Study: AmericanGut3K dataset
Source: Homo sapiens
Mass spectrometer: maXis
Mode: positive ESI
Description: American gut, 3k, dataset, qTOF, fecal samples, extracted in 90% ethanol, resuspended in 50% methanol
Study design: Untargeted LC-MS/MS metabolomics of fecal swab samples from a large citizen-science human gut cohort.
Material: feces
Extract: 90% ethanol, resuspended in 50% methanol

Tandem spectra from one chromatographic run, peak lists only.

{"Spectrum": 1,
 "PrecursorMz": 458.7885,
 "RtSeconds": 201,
 "peakList": [[89.0588, 80], [103.0369, 19], [133.0851, 100], [155.0992, 13], [166.0896, 13], [177.1104, 51], [199.1252, 22], [221.1372, 30], [243.1506, 13], [457.2329, 10]]}

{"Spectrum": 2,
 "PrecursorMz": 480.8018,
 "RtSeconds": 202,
 "peakList": [[89.0588, 100], [133.0850, 95], [155.0976, 17], [166.0897, 16], [177.1114, 61], [188.1027, 16], [199.1245, 17], [221.1386, 43], [243.1512, 16], [479.2463, 40]]}

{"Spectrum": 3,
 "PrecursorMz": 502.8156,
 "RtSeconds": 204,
 "peakList": [[89.0592, 84], [133.0845, 100], [155.0997, 16], [166.0900, 18], [177.1110, 75], [188.1033, 14], [199.1239, 22], [221.1373, 37], [243.1528, 18], [501.2592, 65]]}

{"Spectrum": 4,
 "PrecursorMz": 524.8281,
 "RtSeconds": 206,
 "peakList": [[89.0590, 93], [133.0847, 100], [144.0773, 15], [166.0903, 15], [177.1119, 60], [188.1025, 15], [199.1247, 19], [221.1379, 39], [243.1511, 14], [523.2728, 52]]}

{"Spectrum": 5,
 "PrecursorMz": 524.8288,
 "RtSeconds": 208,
 "peakList": [[87.0424, 16], [89.0590, 100], [103.0373, 15], [133.0848, 98], [177.1113, 80], [188.1031, 17], [199.1244, 25], [221.1382, 44], [243.1518, 15], [523.2744, 23]]}

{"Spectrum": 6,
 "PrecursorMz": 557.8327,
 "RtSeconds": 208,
 "peakList": [[89.0587, 59], [133.0853, 100], [177.1108, 60], [210.1150, 27], [221.1380, 26], [546.8400, 50], [547.3437, 40], [549.3229, 72], [549.8214, 54], [557.8318, 91]]}

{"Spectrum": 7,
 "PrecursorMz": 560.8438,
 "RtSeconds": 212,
 "peakList": [[87.0425, 14], [89.0586, 93], [124.0815, 12], [133.0853, 100], [155.0985, 33], [177.1110, 44], [199.1242, 29], [221.1384, 37], [243.1503, 23], [265.1642, 20]]}

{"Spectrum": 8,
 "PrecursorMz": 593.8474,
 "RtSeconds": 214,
 "peakList": [[89.0588, 93], [133.0851, 100], [166.0903, 27], [177.1113, 49], [188.1022, 16], [221.1379, 28], [243.1501, 14], [254.1406, 15], [265.1616, 14], [590.8726, 15]]}

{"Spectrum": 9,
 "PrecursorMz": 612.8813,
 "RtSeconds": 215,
 "peakList": [[89.0584, 71], [133.0846, 100], [166.0896, 17], [177.1105, 69], [199.1223, 20], [221.1381, 27], [232.1287, 21], [265.1634, 21], [611.3255, 41], [612.8805, 31]]}

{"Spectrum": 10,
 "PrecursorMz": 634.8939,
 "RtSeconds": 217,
 "peakList": [[87.0428, 13], [89.0587, 100], [133.0847, 80], [134.0901, 15], [177.1123, 61], [221.1377, 33], [265.1627, 32], [631.3661, 19], [633.3387, 40], [634.8956, 36]]}

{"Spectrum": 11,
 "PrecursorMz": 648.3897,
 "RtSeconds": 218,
 "peakList": [[89.0591, 93], [133.0854, 100], [155.0968, 18], [177.1113, 53], [199.1254, 15], [221.1363, 41], [232.1306, 14], [265.1636, 12], [645.8869, 47], [646.3919, 47]]}

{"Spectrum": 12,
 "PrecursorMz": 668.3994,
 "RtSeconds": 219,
 "peakList": [[89.0584, 93], [133.0852, 83], [177.1108, 85], [656.9095, 41], [657.4093, 65], [659.3848, 48], [665.4217, 94], [665.9226, 78], [666.4226, 35], [668.3983, 100]]}

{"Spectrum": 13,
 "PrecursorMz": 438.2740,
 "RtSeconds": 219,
 "peakList": [[87.0413, 13], [89.0584, 100], [102.0670, 29], [124.0797, 27], [133.0846, 72], [144.0779, 12], [155.0981, 16], [177.1115, 58], [199.1242, 13], [221.1385, 29]]}

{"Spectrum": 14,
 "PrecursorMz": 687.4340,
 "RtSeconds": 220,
 "peakList": [[89.0583, 35], [133.0843, 41], [177.1116, 32], [221.1374, 16], [678.9232, 38], [679.4280, 31], [679.9233, 12], [681.3987, 22], [681.9046, 18], [687.4344, 100]]}

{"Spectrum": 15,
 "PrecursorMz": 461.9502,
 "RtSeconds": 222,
 "peakList": [[80.0538, 32], [89.0588, 98], [102.0664, 36], [124.0788, 32], [133.0845, 100], [146.0926, 33], [155.0998, 49], [177.1109, 66], [199.1249, 31], [221.1360, 21]]}

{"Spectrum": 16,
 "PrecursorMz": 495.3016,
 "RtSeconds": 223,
 "peakList": [[89.0583, 100], [124.0814, 23], [133.0837, 77], [144.0760, 24], [155.0998, 23], [166.0893, 74], [177.1110, 87], [188.1024, 36], [210.1149, 31], [221.1375, 38]]}

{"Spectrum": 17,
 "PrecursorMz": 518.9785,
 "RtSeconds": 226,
 "peakList": [[89.0591, 94], [133.0852, 100], [144.0746, 23], [166.0883, 21], [177.1108, 78], [188.1028, 20], [199.1218, 16], [210.1156, 12], [221.1350, 25], [232.1293, 13]]}

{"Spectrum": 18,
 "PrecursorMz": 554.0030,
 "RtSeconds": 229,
 "peakList": [[89.0592, 84], [124.0782, 15], [133.0845, 100], [144.0776, 21], [166.0888, 20], [177.1113, 63], [188.1015, 23], [215.1266, 45], [254.1444, 15], [548.3275, 17]]}

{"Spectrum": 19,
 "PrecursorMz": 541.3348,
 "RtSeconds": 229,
 "peakList": [[87.0454, 19], [89.0587, 88], [102.0682, 20], [133.0848, 100], [155.0993, 29], [177.1106, 63], [199.1249, 26], [215.1253, 22], [221.1370, 35], [243.1497, 19]]}

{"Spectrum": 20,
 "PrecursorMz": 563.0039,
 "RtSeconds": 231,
 "peakList": [[80.0548, 21], [89.0589, 96], [124.0797, 24], [133.0848, 100], [155.0977, 20], [166.0871, 19], [177.1113, 81], [199.1245, 25], [221.1389, 58], [243.1515, 19]]}

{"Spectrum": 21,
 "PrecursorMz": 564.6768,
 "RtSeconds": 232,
 "peakList": [[87.0426, 15], [89.0586, 75], [102.0667, 20], [124.0784, 22], [133.0840, 100], [146.0936, 19], [155.0976, 25], [177.1121, 76], [199.1232, 34], [221.1346, 19]]}

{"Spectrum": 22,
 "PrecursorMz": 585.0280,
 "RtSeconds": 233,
 "peakList": [[87.0425, 22], [89.0587, 71], [124.0797, 40], [133.0841, 100], [155.0956, 19], [166.0871, 20], [177.1118, 91], [199.1265, 29], [221.1374, 46], [265.1616, 19]]}

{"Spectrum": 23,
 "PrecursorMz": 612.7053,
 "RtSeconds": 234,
 "peakList": [[89.0588, 100], [102.0679, 13], [133.0852, 87], [144.0771, 17], [166.0895, 20], [177.1107, 76], [199.1232, 23], [221.1363, 31], [243.1497, 14], [265.1642, 18]]}

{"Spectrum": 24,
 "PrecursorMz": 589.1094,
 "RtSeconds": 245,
 "peakList": [[89.0592, 100], [102.0673, 28], [124.0788, 31], [133.0852, 98], [146.0933, 25], [155.0992, 27], [177.1117, 80], [199.1297, 42], [221.1376, 24], [243.1550, 21]]}

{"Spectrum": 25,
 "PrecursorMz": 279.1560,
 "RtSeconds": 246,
 "peakList": [[141.1302, 4], [163.0275, 3], [202.0800, 5], [239.1119, 4], [241.1862, 4], [251.0784, 3], [261.1401, 5], [276.9106, 3], [277.2191, 4], [279.1560, 100]]}

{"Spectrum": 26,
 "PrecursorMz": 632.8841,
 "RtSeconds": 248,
 "peakList": [[87.0427, 28], [89.0584, 74], [124.0795, 25], [133.0851, 100], [146.0937, 23], [155.0975, 21], [177.1125, 43], [199.1269, 44], [221.1401, 37], [243.1524, 20]]}

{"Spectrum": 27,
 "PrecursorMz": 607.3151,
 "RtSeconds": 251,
 "peakList": [[89.0602, 21], [133.0852, 29], [148.0768, 40], [166.0842, 100], [167.0883, 30], [291.1693, 71], [299.1452, 32], [480.2166, 28], [587.2866, 18], [607.3163, 53]]}

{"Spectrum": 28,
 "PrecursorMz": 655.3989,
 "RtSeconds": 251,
 "peakList": [[87.0419, 24], [89.0584, 100], [90.0628, 25], [124.0799, 60], [133.0863, 87], [168.1067, 28], [177.1122, 77], [199.1249, 24], [221.1367, 42], [653.3727, 31]]}

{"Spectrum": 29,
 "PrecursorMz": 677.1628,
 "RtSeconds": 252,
 "peakList": [[89.0594, 27], [124.0807, 38], [133.0844, 100], [146.0905, 26], [177.1130, 85], [199.1324, 46], [221.1364, 31], [243.1498, 29], [265.1638, 24], [674.4221, 29]]}

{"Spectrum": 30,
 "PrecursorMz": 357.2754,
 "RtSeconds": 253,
 "peakList": [[133.0972, 9], [135.1185, 12], [149.1316, 13], [157.0959, 14], [161.1275, 10], [175.1095, 12], [221.1519, 10], [235.1355, 14], [247.1686, 11], [357.2777, 100]]}

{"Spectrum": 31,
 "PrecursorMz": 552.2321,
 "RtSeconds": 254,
 "peakList": [[89.0593, 30], [133.0854, 25], [177.1150, 22], [395.2276, 40], [413.2368, 40], [431.2477, 30], [449.2561, 33], [529.2131, 100], [530.2195, 29], [547.2238, 17]]}

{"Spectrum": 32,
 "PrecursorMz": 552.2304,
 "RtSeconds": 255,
 "peakList": [[133.0852, 20], [395.2241, 21], [396.2282, 20], [413.2333, 36], [431.2483, 15], [449.2604, 19], [511.2004, 41], [529.2112, 100], [530.2166, 22], [547.2272, 15]]}

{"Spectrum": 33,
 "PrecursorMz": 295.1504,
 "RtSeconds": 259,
 "peakList": [[80.0254, 3], [93.0633, 3], [130.0681, 4], [153.1157, 4], [164.0356, 3], [183.0862, 3], [235.0988, 4], [235.1316, 6], [261.1206, 3], [295.1517, 100]]}

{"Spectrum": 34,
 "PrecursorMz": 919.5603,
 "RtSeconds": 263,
 "peakList": [[87.0407, 27], [89.0584, 77], [133.0854, 43], [177.1126, 59], [190.1201, 30], [199.1218, 41], [221.1364, 100], [309.1951, 34], [789.9948, 39], [916.7790, 36]]}

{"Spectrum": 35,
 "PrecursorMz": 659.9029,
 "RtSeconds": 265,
 "peakList": [[89.0590, 91], [102.0673, 23], [124.0799, 43], [133.0848, 100], [146.0930, 29], [155.0980, 20], [168.1057, 18], [177.1112, 70], [199.1245, 25], [221.1384, 45]]}

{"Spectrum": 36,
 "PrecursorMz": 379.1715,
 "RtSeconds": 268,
 "peakList": [[141.0933, 7], [145.0843, 8], [147.0800, 11], [177.0887, 8], [241.1387, 11], [319.1525, 9], [361.2896, 9], [367.0069, 8], [369.0139, 7], [379.1690, 100]]}

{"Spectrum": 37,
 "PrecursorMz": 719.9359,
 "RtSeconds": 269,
 "peakList": [[80.0536, 34], [89.0580, 84], [102.0661, 33], [124.0808, 29], [133.0850, 100], [146.0929, 27], [155.1013, 16], [168.1073, 18], [177.1109, 77], [221.1369, 16]]}

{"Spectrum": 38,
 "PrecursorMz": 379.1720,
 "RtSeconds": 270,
 "peakList": [[149.1469, 9], [177.1142, 6], [187.1107, 9], [294.0806, 7], [299.1375, 6], [319.1541, 7], [321.1556, 8], [334.9766, 8], [344.2686, 9], [379.1687, 100]]}

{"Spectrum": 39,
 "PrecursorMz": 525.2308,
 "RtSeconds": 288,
 "peakList": [[89.0585, 11], [145.0983, 12], [367.2527, 10], [405.1891, 9], [406.1860, 11], [408.2262, 9], [429.2447, 10], [512.4064, 11], [523.2740, 16], [525.2288, 100]]}

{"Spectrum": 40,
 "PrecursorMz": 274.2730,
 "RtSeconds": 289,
 "peakList": [[106.0858, 6], [195.0960, 5], [201.8652, 7], [244.1372, 7], [247.0940, 5], [249.1551, 7], [257.1230, 6], [259.1733, 7], [272.1276, 6], [274.2761, 100]]}

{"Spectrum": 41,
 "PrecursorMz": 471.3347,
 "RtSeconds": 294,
 "peakList": [[89.0588, 6], [133.0842, 3], [171.1370, 100], [172.1398, 11], [453.3042, 19], [454.3072, 5], [469.2054, 4], [471.3335, 5]]}

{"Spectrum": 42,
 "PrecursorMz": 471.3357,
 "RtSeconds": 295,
 "peakList": [[89.0599, 4], [133.0869, 3], [171.1369, 100], [172.1420, 13], [303.2180, 3], [453.3059, 26], [454.3043, 6], [469.2057, 5], [471.3321, 5]]}

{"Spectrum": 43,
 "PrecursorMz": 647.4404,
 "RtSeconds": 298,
 "peakList": [[89.0585, 7], [133.0854, 9], [171.1371, 100], [172.1405, 10], [177.1076, 3], [629.4089, 11], [630.4118, 3], [647.4407, 20]]}

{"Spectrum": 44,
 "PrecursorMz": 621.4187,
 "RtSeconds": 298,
 "peakList": [[247.9316, 14], [287.9455, 13], [289.9413, 15], [351.9576, 12], [393.9686, 24], [475.9937, 14], [477.9862, 16], [540.0067, 39], [558.0198, 16], [621.4193, 100]]}

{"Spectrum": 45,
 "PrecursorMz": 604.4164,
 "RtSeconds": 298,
 "peakList": [[89.0582, 8], [133.0858, 6], [171.1369, 100], [172.1395, 10], [177.1120, 3], [303.2137, 3], [585.3860, 20], [586.3882, 6], [602.4106, 55]]}

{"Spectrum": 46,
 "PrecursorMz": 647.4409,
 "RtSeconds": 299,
 "peakList": [[89.0591, 11], [133.0851, 8], [171.1372, 100], [172.1401, 8], [629.4109, 14], [630.4156, 6], [647.4391, 23]]}

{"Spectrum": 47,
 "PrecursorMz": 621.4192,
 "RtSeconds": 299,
 "peakList": [[247.9341, 12], [290.9258, 12], [331.9513, 16], [351.9584, 11], [413.9773, 14], [455.9842, 12], [477.9883, 19], [540.0084, 40], [558.0175, 13], [621.4194, 100]]}

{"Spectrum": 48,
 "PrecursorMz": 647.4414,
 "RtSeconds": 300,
 "peakList": [[89.0582, 9], [133.0857, 10], [171.1371, 100], [172.1396, 10], [177.1137, 4], [629.4097, 13], [630.4212, 5], [647.4376, 26]]}

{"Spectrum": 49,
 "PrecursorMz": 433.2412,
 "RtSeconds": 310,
 "peakList": [[119.0850, 100], [120.0872, 8], [129.0541, 8], [135.0789, 42], [281.1360, 17], [405.1595, 11], [415.2098, 36], [416.2120, 12], [423.1687, 7], [428.1810, 6]]}

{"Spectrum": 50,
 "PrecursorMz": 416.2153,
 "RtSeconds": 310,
 "peakList": [[119.0844, 100], [120.0875, 11], [135.0796, 13], [416.2139, 4]]}

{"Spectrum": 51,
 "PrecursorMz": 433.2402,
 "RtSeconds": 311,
 "peakList": [[119.0846, 100], [120.0873, 17], [129.0560, 4], [135.0789, 51], [281.1375, 20], [282.1394, 6], [405.1638, 20], [415.2133, 40], [416.2165, 11], [423.1721, 7]]}

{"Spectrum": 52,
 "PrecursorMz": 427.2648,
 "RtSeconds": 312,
 "peakList": [[216.0613, 3], [254.2474, 11], [255.2513, 3], [285.2412, 100], [286.2452, 24], [287.2456, 3], [365.2092, 6], [408.2541, 13], [409.2524, 5], [427.2637, 13]]}

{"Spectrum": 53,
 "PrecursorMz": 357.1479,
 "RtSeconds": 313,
 "peakList": [[105.0780, 12], [138.1256, 8], [205.1935, 10], [232.9049, 9], [237.1455, 7], [241.8320, 11], [286.1687, 12], [314.1782, 12], [332.1958, 13], [357.1491, 100]]}

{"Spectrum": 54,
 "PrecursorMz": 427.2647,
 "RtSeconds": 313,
 "peakList": [[254.2490, 8], [285.2416, 100], [286.2460, 18], [365.2096, 5], [408.2518, 14], [409.2562, 4], [427.2614, 7]]}

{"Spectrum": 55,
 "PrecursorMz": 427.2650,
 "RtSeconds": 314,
 "peakList": [[216.0628, 6], [254.2459, 10], [285.2419, 100], [286.2458, 21], [365.2054, 11], [408.2495, 14], [427.2654, 10]]}

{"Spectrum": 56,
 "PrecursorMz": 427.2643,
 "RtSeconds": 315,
 "peakList": [[81.0691, 4], [154.9948, 4], [198.0509, 4], [211.2054, 6], [254.2491, 10], [285.2402, 100], [286.2466, 19], [365.2119, 13], [408.2521, 17], [427.2669, 19]]}

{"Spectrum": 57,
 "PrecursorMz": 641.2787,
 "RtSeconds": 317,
 "peakList": [[133.0869, 11], [199.1466, 20], [313.2715, 9], [339.1891, 9], [521.2325, 11], [521.2913, 9], [579.2838, 9], [581.2601, 9], [639.2993, 62], [641.2792, 100]]}

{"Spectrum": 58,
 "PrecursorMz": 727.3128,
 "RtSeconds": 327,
 "peakList": [[94.0732, 11], [286.1810, 16], [413.2625, 19], [485.2567, 11], [607.2762, 9], [665.3099, 16], [666.3074, 16], [667.3010, 15], [725.3351, 93], [727.3210, 100]]}

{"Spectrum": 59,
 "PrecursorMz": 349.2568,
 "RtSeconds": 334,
 "peakList": [[81.0685, 7], [95.0849, 15], [151.1467, 28], [152.1549, 5], [199.1675, 100], [200.1729, 10], [211.1660, 15], [212.1721, 5], [271.1898, 28], [291.1881, 4]]}

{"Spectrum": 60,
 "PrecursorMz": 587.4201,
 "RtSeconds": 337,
 "peakList": [[89.0585, 4], [133.0843, 6], [199.1686, 100], [200.1722, 15], [569.3900, 14], [570.3936, 5], [587.4200, 12]]}

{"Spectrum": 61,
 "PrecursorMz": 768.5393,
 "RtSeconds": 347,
 "peakList": [[282.2818, 8], [313.2736, 53], [314.2784, 11], [436.2894, 7], [454.2927, 100], [455.2934, 28], [456.2985, 10], [647.2983, 7], [707.3215, 7], [708.3262, 8]]}

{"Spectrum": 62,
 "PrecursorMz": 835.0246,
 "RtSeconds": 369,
 "peakList": [[87.0423, 19], [89.0587, 44], [133.0844, 46], [177.1119, 25], [227.1989, 33], [247.2045, 31], [291.2296, 20], [832.5476, 60], [833.0520, 70], [835.0234, 100]]}

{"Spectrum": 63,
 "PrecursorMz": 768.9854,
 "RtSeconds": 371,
 "peakList": [[89.0590, 38], [133.0855, 39], [177.1112, 28], [227.1998, 100], [247.2052, 23], [291.2313, 19], [766.5093, 63], [767.0096, 42], [767.4598, 16], [768.9857, 88]]}

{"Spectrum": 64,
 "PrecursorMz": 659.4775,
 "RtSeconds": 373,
 "peakList": [[89.0590, 7], [133.0854, 9], [177.1112, 3], [227.1998, 100], [228.2035, 15], [641.4483, 10], [642.4490, 3], [659.4774, 16]]}

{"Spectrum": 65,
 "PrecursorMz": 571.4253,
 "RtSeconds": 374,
 "peakList": [[89.0587, 5], [133.0851, 5], [227.2000, 100], [228.2032, 15], [553.3947, 16], [554.4002, 5], [571.4250, 9]]}

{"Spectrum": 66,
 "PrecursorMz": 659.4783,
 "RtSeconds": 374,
 "peakList": [[89.0589, 6], [133.0848, 8], [177.1111, 4], [227.1996, 100], [228.2030, 15], [641.4482, 11], [642.4493, 3], [659.4778, 18]]}

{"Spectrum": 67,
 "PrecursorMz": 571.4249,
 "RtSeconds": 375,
 "peakList": [[89.0589, 5], [133.0849, 6], [177.1112, 4], [227.1998, 100], [228.2033, 14], [553.3942, 23], [554.3967, 8], [571.4249, 14]]}

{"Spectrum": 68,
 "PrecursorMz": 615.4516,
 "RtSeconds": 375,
 "peakList": [[89.0589, 5], [133.0853, 6], [177.1111, 3], [227.2000, 100], [228.2033, 15], [597.4222, 13], [598.4241, 5], [615.4526, 15]]}

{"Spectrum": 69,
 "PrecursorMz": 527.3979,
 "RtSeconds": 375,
 "peakList": [[89.0586, 4], [133.0849, 4], [227.1998, 100], [228.2030, 13], [509.3688, 15], [510.3718, 5], [527.3991, 5]]}

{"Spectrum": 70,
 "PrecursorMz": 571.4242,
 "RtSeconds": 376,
 "peakList": [[89.0589, 5], [133.0850, 5], [227.1999, 100], [228.2028, 14], [553.3945, 16], [554.3973, 5], [571.4247, 9]]}

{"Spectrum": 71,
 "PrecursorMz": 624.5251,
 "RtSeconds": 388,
 "peakList": [[323.2548, 100], [324.2583, 19], [622.0287, 25]]}

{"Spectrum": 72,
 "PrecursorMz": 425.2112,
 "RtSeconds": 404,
 "peakList": [[121.1014, 7], [147.1118, 6], [245.2229, 6], [305.2449, 7], [324.3290, 7], [365.1936, 8], [379.3501, 7], [422.3170, 7], [423.2470, 7], [425.2130, 100]]}

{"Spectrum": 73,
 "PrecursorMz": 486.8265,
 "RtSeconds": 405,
 "peakList": [[89.0588, 19], [135.1140, 8], [233.2251, 9], [255.2316, 100], [256.2345, 26], [293.2466, 7], [410.2987, 7], [478.2959, 6], [478.8198, 9], [485.3052, 12]]}

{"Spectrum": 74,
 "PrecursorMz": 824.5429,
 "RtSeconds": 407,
 "peakList": [[133.0838, 2], [199.1702, 2], [255.2320, 3], [256.2364, 3], [595.3224, 1], [820.5830, 3], [821.5182, 2], [821.5938, 2], [824.5439, 100]]}

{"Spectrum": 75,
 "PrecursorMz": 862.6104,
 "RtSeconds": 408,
 "peakList": [[89.0589, 5], [133.0837, 9], [255.2308, 100], [256.2332, 20], [845.5852, 4], [862.6089, 49]]}

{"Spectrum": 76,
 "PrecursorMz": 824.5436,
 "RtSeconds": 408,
 "peakList": [[255.2318, 4], [256.2328, 4], [257.2371, 2], [595.3237, 1], [820.5878, 5], [821.6041, 2], [824.5426, 100]]}

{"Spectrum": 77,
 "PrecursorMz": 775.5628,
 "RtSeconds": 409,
 "peakList": [[89.0593, 6], [133.0841, 6], [177.1117, 3], [255.2312, 100], [256.2342, 15], [757.5304, 7], [775.5614, 23]]}

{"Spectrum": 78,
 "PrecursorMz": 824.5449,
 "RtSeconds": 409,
 "peakList": [[255.2315, 4], [256.2343, 2], [257.2374, 1], [595.3298, 3], [820.5940, 3], [821.5754, 1], [824.5444, 100]]}

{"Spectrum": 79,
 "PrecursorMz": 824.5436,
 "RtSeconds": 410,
 "peakList": [[85.0990, 1], [177.1103, 2], [255.2293, 3], [256.2336, 2], [257.2391, 2], [595.3287, 3], [820.5922, 6], [821.5062, 2], [821.5718, 2], [824.5433, 100]]}

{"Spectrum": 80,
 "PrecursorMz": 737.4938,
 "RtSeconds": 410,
 "peakList": [[735.4877, 100], [737.4927, 10]]}

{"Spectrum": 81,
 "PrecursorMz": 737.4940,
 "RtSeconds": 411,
 "peakList": [[735.4872, 100], [737.4945, 10]]}

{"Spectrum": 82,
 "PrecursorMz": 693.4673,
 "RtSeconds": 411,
 "peakList": [[691.4608, 100], [693.4677, 10]]}

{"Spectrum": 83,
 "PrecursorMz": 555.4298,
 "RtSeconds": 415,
 "peakList": [[255.2310, 100], [256.2346, 15], [537.3988, 23], [538.4046, 7], [555.4305, 10]]}

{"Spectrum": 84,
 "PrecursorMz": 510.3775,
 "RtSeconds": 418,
 "peakList": [[142.0249, 100], [147.1159, 6], [161.1310, 5], [175.1467, 4], [255.2309, 99], [256.2354, 17], [369.3495, 46], [370.3572, 11], [493.3718, 17], [494.3692, 4]]}

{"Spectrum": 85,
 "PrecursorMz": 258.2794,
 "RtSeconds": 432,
 "peakList": [[85.0990, 9], [100.1181, 7], [161.1389, 12], [244.0700, 5], [258.2766, 100]]}

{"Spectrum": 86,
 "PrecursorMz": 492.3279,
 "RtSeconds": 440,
 "peakList": [[89.0581, 18], [133.0841, 10], [146.0977, 6], [165.1628, 6], [166.0890, 9], [237.2171, 6], [283.2633, 100], [284.2672, 24], [373.2107, 8], [439.3649, 6]]}

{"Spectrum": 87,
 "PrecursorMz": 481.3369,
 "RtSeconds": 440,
 "peakList": [[89.0610, 8], [133.0851, 10], [177.1143, 14], [221.1373, 6], [239.2372, 6], [283.0953, 3], [283.2627, 100], [284.2647, 20], [463.3705, 3], [479.3333, 5]]}

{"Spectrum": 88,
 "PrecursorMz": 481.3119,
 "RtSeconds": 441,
 "peakList": [[89.0583, 21], [109.0989, 4], [133.0837, 21], [177.1138, 19], [221.1287, 3], [283.2626, 100], [284.2650, 16], [285.2673, 3], [479.3354, 7], [481.3073, 97]]}

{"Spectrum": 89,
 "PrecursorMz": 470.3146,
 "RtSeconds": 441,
 "peakList": [[89.0588, 9], [95.0864, 12], [96.0862, 7], [133.0841, 6], [137.1354, 7], [239.2402, 9], [283.2631, 100], [284.2695, 12], [467.5364, 10], [470.3173, 21]]}

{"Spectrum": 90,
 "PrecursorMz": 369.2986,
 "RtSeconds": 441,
 "peakList": [[80.0535, 6], [109.1046, 11], [123.1197, 9], [149.1256, 8], [152.1466, 9], [195.1396, 8], [215.1676, 9], [287.2766, 7], [327.1262, 9], [369.2961, 100]]}

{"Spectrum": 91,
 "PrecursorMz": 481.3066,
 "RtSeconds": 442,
 "peakList": [[89.0577, 6], [133.0839, 7], [177.1105, 7], [199.1281, 3], [239.2372, 3], [283.2628, 42], [284.2645, 10], [451.2774, 2], [479.3365, 4], [481.3071, 100]]}

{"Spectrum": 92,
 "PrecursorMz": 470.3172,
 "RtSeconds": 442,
 "peakList": [[111.1084, 5], [133.0850, 8], [151.1449, 5], [177.1078, 7], [239.2397, 8], [254.1391, 7], [283.2626, 100], [284.2648, 12], [434.3696, 5], [470.3142, 30]]}

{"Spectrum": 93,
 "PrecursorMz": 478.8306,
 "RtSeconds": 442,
 "peakList": [[85.0985, 6], [89.0584, 7], [133.0849, 18], [134.0897, 6], [177.1090, 8], [210.1112, 7], [239.2334, 9], [283.2609, 100], [284.2654, 11], [470.8251, 5]]}

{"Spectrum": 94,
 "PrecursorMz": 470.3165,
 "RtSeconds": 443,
 "peakList": [[89.0563, 12], [159.0941, 12], [188.0687, 22], [189.1644, 10], [283.2633, 100], [284.2646, 35], [315.2673, 10], [467.5307, 11], [468.3002, 10], [470.3156, 35]]}

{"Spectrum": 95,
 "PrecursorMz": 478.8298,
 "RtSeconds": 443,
 "peakList": [[89.0583, 17], [133.0870, 29], [137.1350, 9], [199.1684, 11], [211.1884, 11], [239.2489, 10], [279.7140, 11], [283.1749, 11], [283.2611, 100], [284.2682, 33]]}

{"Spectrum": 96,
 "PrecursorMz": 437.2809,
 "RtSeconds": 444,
 "peakList": [[89.0584, 12], [98.9837, 27], [221.2236, 6], [257.2304, 6], [267.1719, 6], [283.2629, 31], [317.2466, 10], [377.2660, 13], [378.2677, 6], [437.2861, 100]]}

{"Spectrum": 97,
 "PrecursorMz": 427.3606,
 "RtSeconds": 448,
 "peakList": [[124.0845, 4], [165.0884, 11], [180.1061, 4], [191.1071, 4], [203.1058, 5], [322.3107, 6], [373.7104, 4], [425.2306, 6], [425.2875, 100], [427.3558, 13]]}

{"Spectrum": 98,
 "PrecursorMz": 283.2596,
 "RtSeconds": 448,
 "peakList": [[85.1012, 6], [95.0495, 4], [95.0911, 5], [109.1004, 4], [158.1300, 5], [201.9705, 4], [205.1231, 5], [233.0497, 4], [264.2392, 5], [283.2619, 100]]}

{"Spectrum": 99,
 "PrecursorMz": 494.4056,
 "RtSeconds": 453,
 "peakList": [[283.2624, 100], [284.2665, 24], [477.3835, 10], [494.4080, 3]]}

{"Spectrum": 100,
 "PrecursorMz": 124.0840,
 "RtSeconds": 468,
 "peakList": [[83.0620, 7], [124.0876, 100]]}
